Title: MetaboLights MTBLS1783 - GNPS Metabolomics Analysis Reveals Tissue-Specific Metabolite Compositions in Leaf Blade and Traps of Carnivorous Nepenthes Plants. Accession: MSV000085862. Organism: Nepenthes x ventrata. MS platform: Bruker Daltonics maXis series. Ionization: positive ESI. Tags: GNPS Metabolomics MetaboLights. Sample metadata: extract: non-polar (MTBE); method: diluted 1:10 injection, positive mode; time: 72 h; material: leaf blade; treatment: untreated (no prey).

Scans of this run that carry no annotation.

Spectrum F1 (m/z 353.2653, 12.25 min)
> 80.9496 9.68
> 84.0780 7.74
> 86.0976 43.02
> 90.9747 8.60
> 91.0526 27.10
> 164.9183 7.31
> 179.0474 8.17
> 263.1306 9.03
> 335.2569 7.74
> 353.2661 100.00

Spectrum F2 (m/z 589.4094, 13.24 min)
> 57.0343 12.17
> 86.0953 10.31
> 145.0316 21.42
> 164.9149 11.38
> 177.0547 100.00
> 191.1039 11.38
> 213.1129 11.38
> 229.1399 11.64
> 290.9629 12.43
> 573.3893 10.58

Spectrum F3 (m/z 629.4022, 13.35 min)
> 59.0615 8.05
> 87.0450 7.51
> 96.0805 7.34
> 133.0845 11.45
> 175.1131 7.51
> 175.1490 9.66
> 184.1055 7.15
> 282.0391 6.26
> 423.1676 6.62
> 629.4003 100.00

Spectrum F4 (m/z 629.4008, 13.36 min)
> 81.0704 10.47
> 90.9750 7.48
> 131.0703 8.97
> 135.0808 8.54
> 186.9144 8.12
> 336.0096 7.69
> 364.9266 8.33
> 423.1732 7.90
> 444.9778 8.12
> 629.4052 100.00

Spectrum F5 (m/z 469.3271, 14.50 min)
> 58.0736 14.25
> 141.0974 9.84
> 184.0710 11.66
> 193.1025 11.14
> 227.2018 12.43
> 270.2422 100.00
> 271.2437 20.20
> 283.1771 11.40
> 451.4195 9.07
> 469.3318 12.95

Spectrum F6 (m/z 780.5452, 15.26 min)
> 124.9995 4.29
> 184.0730 100.00
> 185.0751 10.85
> 780.5525 12.08

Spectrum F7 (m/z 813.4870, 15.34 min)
> 85.1021 9.31
> 127.0377 11.51
> 147.0661 8.50
> 239.2349 12.05
> 249.1344 11.23
> 313.2727 45.21
> 314.2782 26.59
> 551.4981 9.31
> 552.4931 17.81
> 813.4869 100.00

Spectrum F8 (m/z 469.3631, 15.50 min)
> 45.0352 5.95
> 101.0474 4.18
> 174.0213 3.85
> 203.0079 4.18
> 203.0301 7.05
> 217.8006 7.71
> 227.1956 4.63
> 275.1258 4.63
> 294.8354 3.74
> 469.3648 100.00

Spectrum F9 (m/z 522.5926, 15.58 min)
> 85.0314 6.08
> 105.0688 5.28
> 111.0782 7.20
> 152.0777 6.24
> 155.0685 7.20
> 247.1312 7.68
> 270.3165 15.36
> 300.0933 5.60
> 388.2363 6.88
> 522.5999 100.00

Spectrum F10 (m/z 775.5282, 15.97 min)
> 163.1445 10.07
> 243.0756 9.83
> 288.9221 16.71
> 368.9678 12.78
> 496.3981 9.83
> 497.3046 16.96
> 498.3065 10.57
> 498.3272 11.30
> 519.2938 65.33
> 775.5337 100.00

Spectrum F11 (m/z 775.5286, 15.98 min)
> 127.0424 8.09
> 146.9818 8.53
> 238.1077 8.09
> 335.2544 9.41
> 369.1663 8.31
> 497.3057 17.72
> 498.3084 14.88
> 519.2960 21.45
> 767.4828 9.19
> 775.5350 100.00

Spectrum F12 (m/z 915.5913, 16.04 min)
> 109.0298 6.89
> 211.1315 7.24
> 268.9711 6.01
> 312.1685 5.48
> 315.2885 6.36
> 659.3649 9.19
> 660.3599 5.30
> 753.5452 14.49
> 760.4704 5.65
> 915.6011 100.00

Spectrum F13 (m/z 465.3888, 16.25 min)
> 45.0323 9.89
> 59.0598 15.64
> 60.0899 9.89
> 69.0680 11.04
> 109.1010 9.20
> 155.1103 8.73
> 163.0704 7.59
> 269.9573 9.89
> 330.2326 8.51
> 465.3915 100.00

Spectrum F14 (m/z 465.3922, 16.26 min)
> 59.0612 6.45
> 97.0985 6.45
> 99.1180 8.49
> 119.1348 8.33
> 156.9791 5.98
> 208.0730 7.07
> 218.1522 5.98
> 304.0451 5.82
> 365.2767 5.50
> 465.3928 100.00

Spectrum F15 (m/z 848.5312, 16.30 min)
> 86.0983 24.04
> 146.9816 100.00
> 147.0128 15.47
> 252.9758 12.71
> 465.2377 9.94
> 575.4965 18.79
> 597.4833 30.66
> 722.4782 20.45
> 780.5461 34.52
> 781.5483 25.42

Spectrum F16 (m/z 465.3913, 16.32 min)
> 46.0646 5.55
> 59.0612 11.69
> 123.0769 5.26
> 125.0937 9.50
> 135.0825 5.99
> 165.1248 6.14
> 195.1239 5.55
> 242.9151 5.41
> 253.0643 4.39
> 465.3925 100.00

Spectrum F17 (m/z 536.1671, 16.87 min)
> 73.0477 28.69
> 75.0452 14.45
> 147.0648 16.38
> 149.0447 18.55
> 221.0836 18.07
> 281.0510 100.00
> 282.0562 20.24
> 299.0613 26.51
> 503.1098 23.61
> 536.1708 21.69

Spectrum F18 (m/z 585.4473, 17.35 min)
> 151.0708 11.33
> 192.1124 13.26
> 201.1627 12.43
> 227.1951 11.33
> 327.1955 11.88
> 439.2201 11.60
> 552.4520 14.37
> 567.4468 12.99
> 568.4467 14.92
> 585.4531 100.00

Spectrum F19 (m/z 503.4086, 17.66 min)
> 59.0618 4.28
> 145.0280 37.96
> 146.0331 5.09
> 149.0606 4.16
> 174.1278 4.90
> 177.0551 100.00
> 195.0652 34.67
> 196.0676 11.23

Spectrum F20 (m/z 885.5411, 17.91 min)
> 216.9247 10.86
> 547.2322 100.00
> 548.2388 37.99
> 549.2466 11.48
> 575.2656 10.23
> 579.2618 20.25
> 606.2489 17.96
> 607.2534 79.35
> 608.2563 36.52
> 857.5563 11.07

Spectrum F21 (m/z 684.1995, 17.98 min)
> 73.0456 91.46
> 149.0453 68.65
> 207.0342 68.99
> 221.0871 53.47
> 267.0002 51.90
> 341.0184 79.44
> 359.0298 100.00
> 429.0916 76.56
> 430.0936 49.05
> 684.2081 66.16

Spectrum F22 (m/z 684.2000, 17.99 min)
> 73.0463 50.24
> 149.0449 33.74
> 167.0533 53.42
> 221.0813 41.75
> 239.0945 35.91
> 341.0173 43.92
> 355.0692 44.17
> 359.0294 46.12
> 429.0880 100.00
> 684.2025 82.03

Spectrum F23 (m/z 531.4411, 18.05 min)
> 95.0880 4.76
> 117.0328 10.68
> 145.0297 30.42
> 149.0747 4.76
> 177.0546 100.00
> 178.0560 4.58
> 195.0641 48.83
> 207.1018 4.13
> 217.9628 4.13
> 529.4619 4.49

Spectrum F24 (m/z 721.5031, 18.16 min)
> 59.0603 100.00
> 60.0651 6.11
> 109.1024 6.38
> 125.0980 6.24
> 144.0168 4.89
> 187.9981 6.79
> 226.9511 5.16
> 308.9670 5.97
> 553.6882 5.02
> 721.5118 18.04

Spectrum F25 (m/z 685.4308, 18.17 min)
> 59.0590 13.71
> 127.0682 13.71
> 147.0645 36.28
> 240.0917 14.25
> 266.9989 13.17
> 341.0156 13.71
> 359.0266 16.66
> 429.0905 14.51
> 478.8914 14.25
> 685.4332 100.00

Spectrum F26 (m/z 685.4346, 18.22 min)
> 59.0585 11.85
> 73.0475 18.46
> 209.0109 9.34
> 255.2344 8.43
> 359.0288 8.43
> 413.0090 10.93
> 429.0890 12.99
> 480.0336 9.11
> 646.8824 11.61
> 685.4388 100.00

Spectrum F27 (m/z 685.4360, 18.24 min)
> 57.0705 9.39
> 123.1169 9.19
> 167.0511 9.39
> 167.0710 8.98
> 207.0317 10.86
> 221.0833 13.57
> 263.9294 8.98
> 341.0187 10.64
> 486.4597 9.60
> 685.4407 100.00

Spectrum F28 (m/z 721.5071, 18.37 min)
> 59.0607 100.00
> 81.0709 8.88
> 109.0716 11.45
> 157.0826 11.91
> 230.9464 8.88
> 389.0284 7.95
> 430.9200 7.71
> 459.2838 8.41
> 590.0002 7.24
> 721.5121 15.89

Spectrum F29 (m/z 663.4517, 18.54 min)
> 57.0715 13.43
> 383.1429 47.85
> 384.1430 12.56
> 439.2027 86.43
> 440.2007 15.15
> 495.2669 100.00
> 496.2650 17.72
> 551.3260 19.79
> 607.3925 27.54
> 663.4476 46.66

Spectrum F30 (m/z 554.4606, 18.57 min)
> 80.9479 3.97
> 169.0844 6.28
> 169.1020 3.42
> 173.1352 5.51
> 283.0588 5.51
> 294.9353 4.19
> 417.8717 5.07
> 535.4868 3.75
> 551.3345 3.75
> 554.4639 100.00

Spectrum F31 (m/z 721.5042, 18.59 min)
> 59.0610 100.00
> 60.0647 11.00
> 129.0876 10.18
> 180.9980 8.15
> 274.9174 8.15
> 278.0243 9.37
> 375.1662 5.70
> 393.2268 5.91
> 436.9553 6.93
> 721.5045 9.98

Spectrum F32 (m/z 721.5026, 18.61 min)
> 57.9298 7.52
> 59.0616 100.00
> 257.9425 8.63
> 282.8590 11.06
> 322.8549 9.07
> 332.1893 6.41
> 336.9384 11.06
> 451.0574 9.74
> 495.2656 8.40
> 516.8926 6.20

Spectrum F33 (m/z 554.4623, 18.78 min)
> 80.9463 25.94
> 95.1106 25.94
> 129.9861 22.85
> 187.1497 20.37
> 196.1248 22.23
> 226.9521 20.99
> 363.0098 19.15
> 420.9208 25.94
> 528.5718 22.23
> 554.4617 100.00

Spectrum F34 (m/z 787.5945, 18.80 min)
> 80.9468 10.97
> 123.1146 12.26
> 184.0721 19.03
> 294.9469 13.55
> 373.3097 10.97
> 492.7346 10.97
> 498.1853 11.61
> 606.7828 12.26
> 607.4434 12.90
> 787.6042 100.00

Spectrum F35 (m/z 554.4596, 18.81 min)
> 59.0619 64.52
> 101.0282 22.67
> 175.1454 20.34
> 217.1619 23.26
> 222.8782 20.93
> 226.9591 20.93
> 239.1516 27.33
> 263.2324 17.44
> 350.9442 18.61
> 554.4606 100.00

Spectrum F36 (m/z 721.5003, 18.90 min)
> 45.0323 14.99
> 59.0612 100.00
> 60.0643 11.94
> 69.0702 9.60
> 218.9224 11.94
> 227.1989 10.07
> 422.8654 9.13
> 446.8307 8.90
> 472.9214 13.35
> 721.5097 11.94

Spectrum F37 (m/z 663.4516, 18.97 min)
> 251.0474 11.29
> 383.1428 21.31
> 384.1410 14.94
> 439.2022 59.18
> 440.2141 13.11
> 495.2628 100.00
> 496.2683 41.53
> 551.3242 22.95
> 607.3907 29.88
> 663.4571 37.16

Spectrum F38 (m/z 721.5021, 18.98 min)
> 59.0607 100.00
> 59.0715 15.93
> 90.9769 9.91
> 227.2020 8.32
> 242.9289 7.26
> 242.9718 6.73
> 355.3349 7.26
> 516.9154 6.55
> 524.8848 9.56
> 721.5065 11.86

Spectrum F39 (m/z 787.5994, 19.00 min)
> 159.1186 9.78
> 225.1858 6.68
> 299.2539 7.87
> 330.9032 6.68
> 446.2753 5.25
> 447.2811 5.49
> 556.3647 9.31
> 701.3757 7.16
> 779.3301 5.49
> 787.6076 100.00

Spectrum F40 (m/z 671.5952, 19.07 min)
> 142.1003 5.40
> 149.1310 5.51
> 151.0753 100.00
> 152.0792 19.87
> 165.0889 5.72
> 177.0889 22.03
> 191.1062 45.68
> 192.1108 15.22
> 205.1226 15.77
> 415.3557 25.27

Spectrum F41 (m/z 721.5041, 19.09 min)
> 59.0611 100.00
> 123.1128 9.41
> 137.0581 9.17
> 231.0278 11.77
> 238.9554 9.17
> 246.9317 7.53
> 298.8533 8.94
> 311.8595 7.53
> 410.8630 12.47
> 721.5132 8.70

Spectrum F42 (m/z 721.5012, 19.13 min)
> 59.0609 100.00
> 90.9739 6.48
> 138.0805 6.31
> 226.9546 6.31
> 227.2010 6.65
> 232.9314 7.97
> 244.9448 10.63
> 463.3542 6.81
> 579.9092 6.81
> 719.5919 15.94

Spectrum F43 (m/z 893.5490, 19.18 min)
> 539.2417 100.00
> 540.2451 22.69
> 541.2469 6.81
> 615.2600 11.02
> 616.2583 4.60
> 893.5520 12.50

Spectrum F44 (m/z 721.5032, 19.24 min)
> 59.0610 100.00
> 149.0215 10.30
> 365.1616 5.88
> 480.3976 6.09
> 489.3024 5.25
> 515.9023 4.62
> 517.8749 8.19
> 540.2544 5.46
> 660.3206 5.25
> 721.5017 19.12

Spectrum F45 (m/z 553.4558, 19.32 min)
> 111.1160 16.32
> 132.9893 12.37
> 137.0571 13.42
> 137.1317 11.84
> 141.0900 12.10
> 286.9026 10.27
> 287.1288 15.26
> 301.0069 12.10
> 551.2675 10.27
> 553.4603 100.00

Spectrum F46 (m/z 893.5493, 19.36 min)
> 226.9484 9.32
> 323.1540 5.29
> 539.2427 100.00
> 540.2476 49.88
> 541.2575 12.09
> 542.2225 6.30
> 584.2340 5.42
> 614.2569 5.29
> 615.2576 15.87
> 893.5604 14.61

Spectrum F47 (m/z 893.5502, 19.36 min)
> 352.8935 5.01
> 538.2317 5.34
> 539.2418 100.00
> 540.2449 36.38
> 570.2554 6.10
> 584.2363 6.65
> 584.2660 4.79
> 615.2549 14.93
> 616.2463 5.66
> 893.5530 16.02

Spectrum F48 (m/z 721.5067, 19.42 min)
> 53.0009 10.25
> 59.0610 100.00
> 60.0641 8.65
> 143.0729 6.71
> 186.9958 6.01
> 200.1719 7.24
> 226.9501 6.54
> 235.1287 6.89
> 265.0932 8.31
> 397.2806 18.37

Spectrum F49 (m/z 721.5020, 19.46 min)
> 59.0605 100.00
> 59.0818 8.90
> 87.0411 8.37
> 98.1060 11.78
> 113.0567 8.12
> 338.8881 9.95
> 397.2748 24.61
> 398.2787 11.78
> 470.8678 9.16
> 607.3975 8.90

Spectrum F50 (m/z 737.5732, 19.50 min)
> 87.0430 7.58
> 90.9773 10.02
> 137.1295 8.80
> 226.9476 8.07
> 234.9966 11.74
> 348.1826 9.53
> 418.9427 9.05
> 608.3935 8.56
> 735.5138 8.31
> 737.5745 100.00

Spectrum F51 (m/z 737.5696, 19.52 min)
> 59.0608 14.10
> 111.0785 9.05
> 123.9385 9.31
> 195.1256 8.78
> 196.0123 9.31
> 226.9504 13.56
> 358.2049 11.17
> 464.3039 9.05
> 599.8898 8.25
> 737.5750 100.00

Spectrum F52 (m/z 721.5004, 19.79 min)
> 59.0075 12.06
> 59.0613 100.00
> 90.9761 7.07
> 223.0969 9.56
> 340.9606 7.07
> 388.9269 7.48
> 397.2721 14.97
> 598.9351 6.03
> 666.8870 7.69
> 721.5068 23.28

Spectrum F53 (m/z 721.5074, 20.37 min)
> 59.0609 100.00
> 60.0639 12.40
> 311.0246 4.88
> 341.0703 4.88
> 343.1307 7.32
> 397.2823 7.72
> 421.8912 6.71
> 452.4150 5.69
> 503.3138 6.30
> 721.5060 13.21

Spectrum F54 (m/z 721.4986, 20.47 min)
> 59.0604 100.00
> 200.9515 7.40
> 216.9263 11.44
> 232.9307 10.76
> 240.9642 9.86
> 259.9802 7.18
> 310.9352 10.76
> 422.2234 7.62
> 437.8721 7.62
> 495.2715 8.52

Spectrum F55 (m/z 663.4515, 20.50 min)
> 158.9610 13.39
> 327.0795 15.25
> 383.1442 33.96
> 439.2013 100.00
> 440.2096 12.93
> 495.2663 93.75
> 496.2687 28.17
> 551.3287 19.86
> 607.3916 27.71
> 663.4567 49.88

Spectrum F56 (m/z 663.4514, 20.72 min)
> 95.0466 10.76
> 198.8873 12.24
> 327.0791 24.89
> 383.1432 16.25
> 439.2045 71.73
> 440.2047 27.00
> 495.2680 100.00
> 496.2666 38.40
> 608.3976 11.82
> 663.4534 33.33

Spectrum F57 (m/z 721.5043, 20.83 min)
> 59.0608 100.00
> 158.9666 7.09
> 226.9497 7.71
> 244.9554 10.83
> 328.1339 10.83
> 346.8262 7.29
> 398.2905 7.09
> 403.2061 6.87
> 403.2562 7.29
> 721.5107 18.54

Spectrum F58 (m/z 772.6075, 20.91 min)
> 72.0885 32.42
> 90.9752 21.99
> 226.9448 21.99
> 239.0908 24.73
> 323.1246 22.53
> 384.7366 30.22
> 545.4695 25.83
> 725.3626 26.93
> 769.7319 22.53
> 772.6136 100.00

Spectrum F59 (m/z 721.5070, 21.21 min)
> 59.0606 100.00
> 104.9876 12.93
> 163.1733 13.72
> 230.9395 8.44
> 240.9665 16.10
> 257.1119 10.55
> 312.9835 11.35
> 402.8400 12.14
> 439.2044 12.40
> 625.2893 8.71

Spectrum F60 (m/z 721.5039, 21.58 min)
> 59.0602 100.00
> 71.0840 6.26
> 146.0249 8.59
> 161.0154 6.08
> 172.9796 6.08
> 190.0095 7.51
> 244.9805 7.15
> 311.0581 7.15
> 360.9269 5.90
> 721.5101 11.09
